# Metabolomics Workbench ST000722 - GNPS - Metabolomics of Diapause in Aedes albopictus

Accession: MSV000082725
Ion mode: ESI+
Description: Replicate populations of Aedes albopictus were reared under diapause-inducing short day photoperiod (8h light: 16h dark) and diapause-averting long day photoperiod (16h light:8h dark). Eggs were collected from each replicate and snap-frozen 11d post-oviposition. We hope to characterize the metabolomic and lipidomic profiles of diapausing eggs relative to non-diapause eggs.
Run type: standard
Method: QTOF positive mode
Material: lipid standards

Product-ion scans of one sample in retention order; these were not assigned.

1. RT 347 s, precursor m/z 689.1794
223.063=3%;267.002=4%;282.049=3%;283.049=6%;299.084=4%;
343.022=4%;355.070=12%;356.072=22%;357.066=24%;358.066=22%;
371.102=13%;372.101=20%;373.100=19%;374.098=20%;430.090=4%;
431.090=7%;432.081=6%;689.178=100%

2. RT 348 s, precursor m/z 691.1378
301.140=33%;357.069=2%;358.063=1%;359.077=1%;373.084=1%;
374.097=3%;375.095=2%;413.265=100%;691.140=63%

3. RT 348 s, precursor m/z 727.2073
59.063=13%;337.106=3%;337.118=3%;449.253=1%;449.353=13%;
449.387=1%;602.880=2%;641.255=1%;648.829=1%;727.207=100%

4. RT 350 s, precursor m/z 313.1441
59.062=3%;65.040=2%;80.948=3%;91.055=64%;121.029=2%;
149.023=100%;155.108=4%;205.085=22%;239.069=8%;296.230=3%;
313.146=62%

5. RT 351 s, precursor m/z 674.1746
281.067=23%;341.040=28%;355.063=39%;357.069=23%;371.105=26%;
400.978=37%;415.056=24%;475.004=35%;477.015=23%;489.049=43%;
565.074=44%;567.084=53%;567.128=21%;579.102=29%;633.333=75%;
633.363=21%;657.145=23%;674.170=100%

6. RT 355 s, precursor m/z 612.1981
223.062=12%;266.999=11%;281.050=43%;297.082=13%;341.018=13%;
355.067=77%;371.102=21%;429.090=30%;443.167=7%;444.180=18%;
487.061=8%;499.238=30%;500.236=100%;503.118=8%;555.292=6%;
556.303=81%;556.336=6%;612.190=96%

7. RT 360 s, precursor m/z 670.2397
59.064=24%;207.040=8%;221.082=13%;281.052=14%;341.009=20%;
355.071=96%;357.071=15%;371.099=30%;372.102=8%;400.985=8%;
429.095=11%;445.113=13%;499.255=16%;555.292=10%;593.144=10%;
593.168=17%;611.369=8%;670.238=100%

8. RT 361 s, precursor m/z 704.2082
207.029=3%;223.063=10%;225.057=2%;250.969=2%;266.997=7%;
281.052=11%;297.085=6%;324.983=1%;341.015=11%;342.015=2%;
355.070=43%;357.070=2%;371.100=47%;429.086=13%;431.091=1%;
445.117=22%;447.113=1%;704.205=100%

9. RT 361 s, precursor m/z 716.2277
147.064=1%;223.066=3%;237.077=8%;266.995=5%;281.049=5%;
297.080=4%;341.017=10%;341.037=1%;355.071=24%;371.104=18%;
415.037=1%;429.088=26%;445.093=2%;445.119=14%;667.152=3%;
667.179=7%;681.198=8%;716.222=100%

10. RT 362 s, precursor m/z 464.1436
73.051=5%;74.098=7%;147.064=8%;149.058=4%;207.030=6%;
209.030=3%;223.060=2%;324.982=2%;326.986=9%;341.021=17%;
342.011=5%;342.032=2%;343.017=69%;354.376=2%;431.089=55%;
446.116=5%;447.117=100%;464.146=53%

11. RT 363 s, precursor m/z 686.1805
73.049=1%;207.032=6%;223.063=15%;265.019=1%;266.999=17%;
268.979=1%;281.051=28%;297.082=12%;341.017=5%;355.069=100%;
371.100=86%;373.079=6%;429.088=14%;447.098=2%;669.149=5%;
686.179=60%

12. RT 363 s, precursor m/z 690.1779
225.060=4%;268.997=6%;281.050=4%;282.051=4%;283.047=8%;
355.068=12%;356.069=12%;357.067=41%;358.069=17%;359.064=21%;
371.099=10%;372.101=10%;373.098=36%;374.100=14%;375.097=19%;
431.088=5%;433.083=4%;690.179=100%

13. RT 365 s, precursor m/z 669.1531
59.062=28%;223.062=7%;266.997=8%;281.053=23%;297.083=12%;
341.017=6%;355.069=100%;371.096=69%;373.076=4%;373.093=3%;
429.091=19%;669.144=13%

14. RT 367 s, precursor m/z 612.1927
147.064=9%;223.065=10%;267.003=16%;281.052=57%;297.083=17%;
341.019=37%;355.071=74%;371.099=31%;415.073=10%;429.093=55%;
444.182=30%;499.235=35%;500.241=100%;503.104=39%;503.129=14%;
556.307=68%;595.148=9%;612.198=75%

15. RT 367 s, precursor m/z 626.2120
73.047=2%;147.065=1%;207.031=6%;221.086=1%;223.064=16%;
266.999=14%;281.051=22%;297.083=9%;341.018=17%;355.068=78%;
371.100=79%;415.030=1%;429.089=17%;445.119=29%;503.107=2%;
519.128=4%;609.507=2%;626.213=100%

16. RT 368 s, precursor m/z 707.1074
357.070=3%;436.787=1%;612.015=1%;629.274=1%;644.786=1%;
647.092=2%;707.111=100%

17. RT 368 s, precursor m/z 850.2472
207.032=5%;221.084=6%;223.064=15%;266.999=15%;281.051=35%;
297.083=17%;341.018=33%;355.069=96%;371.101=100%;389.110=5%;
415.037=8%;429.088=57%;445.119=73%;503.107=26%;519.138=16%;
577.124=14%;815.212=55%;850.247=99%

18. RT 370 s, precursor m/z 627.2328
223.064=18%;224.063=10%;266.998=18%;267.999=14%;281.052=28%;
282.050=23%;297.086=10%;298.085=12%;341.020=17%;342.018=23%;
355.068=61%;356.069=88%;371.102=61%;372.102=100%;429.086=13%;
430.088=23%;445.123=15%;446.121=49%

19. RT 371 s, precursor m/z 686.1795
191.000=1%;207.031=7%;223.063=15%;225.044=1%;265.021=1%;
266.998=9%;281.051=32%;297.081=13%;341.017=7%;355.069=72%;
371.100=47%;373.080=4%;391.282=1%;429.088=19%;445.119=2%;
447.100=2%;669.155=3%;686.179=100%

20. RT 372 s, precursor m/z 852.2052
223.063=15%;281.050=30%;341.018=27%;343.016=20%;355.070=100%;
356.070=51%;357.068=76%;371.101=79%;372.101=44%;373.099=66%;
429.087=33%;430.088=26%;431.086=39%;445.119=42%;446.118=28%;
447.117=49%;505.104=18%;817.211=90%

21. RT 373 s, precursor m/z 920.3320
86.072=6%;88.113=27%;135.063=5%;355.073=11%;371.090=12%;
429.099=4%;596.991=22%;659.010=11%;747.036=6%;747.076=39%;
813.090=5%;824.458=17%;830.479=10%;885.177=5%;885.230=16%;
885.259=15%;903.498=5%;920.345=100%

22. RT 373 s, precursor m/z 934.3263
100.112=4%;355.066=2%;428.048=1%;527.304=1%;541.058=1%;
575.493=3%;610.972=2%;610.990=2%;673.004=2%;693.349=1%;
749.410=4%;749.429=2%;760.107=5%;761.040=4%;761.066=12%;
874.170=4%;874.477=2%;934.328=100%

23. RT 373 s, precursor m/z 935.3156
100.115=3%;103.087=2%;161.092=1%;415.171=3%;528.308=4%;
580.537=1%;611.981=3%;620.288=1%;638.317=2%;676.387=2%;
749.422=2%;761.071=6%;762.038=3%;762.075=2%;762.097=2%;
762.112=3%;806.482=2%;935.312=100%

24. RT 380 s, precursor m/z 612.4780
183.138=6%;195.101=7%;207.100=4%;223.095=8%;225.109=7%;
251.091=18%;269.100=34%;355.066=5%;465.380=4%;477.395=15%;
500.243=7%;521.382=9%;539.392=53%;549.446=18%;556.294=5%;
577.442=4%;595.430=4%;612.479=100%

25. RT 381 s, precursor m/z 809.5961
59.062=3%;413.257=1%;475.010=3%;549.042=1%;551.069=4%;
722.455=10%;722.488=5%;722.511=8%;739.570=2%;792.603=1%;
809.588=100%

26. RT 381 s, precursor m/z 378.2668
83.084=4%;83.094=2%;86.097=3%;100.113=65%;118.922=1%;
162.945=10%;166.062=3%;179.105=5%;222.033=3%;256.961=4%;
264.262=8%;264.286=4%;279.161=4%;363.266=7%;369.250=5%;
369.272=2%;369.778=3%;378.270=100%

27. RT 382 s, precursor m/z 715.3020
324.324=100%

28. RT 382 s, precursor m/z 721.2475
59.061=5%;59.069=6%;125.002=6%;184.072=85%;185.073=32%;
185.087=6%;186.079=52%;187.075=7%;187.081=4%;664.492=7%;
717.578=4%;717.607=15%;718.593=22%;718.603=7%;721.251=100%

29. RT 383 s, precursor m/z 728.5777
59.064=1%;184.072=23%;341.025=2%;450.367=2%;516.519=2%;
534.516=2%;556.495=20%;680.502=32%;681.491=4%;717.584=100%;
718.591=8%;728.577=62%

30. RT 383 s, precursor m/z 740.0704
146.981=3%;516.513=2%;556.503=67%;557.507=43%;680.493=100%;
681.497=88%;738.221=2%;740.066=14%
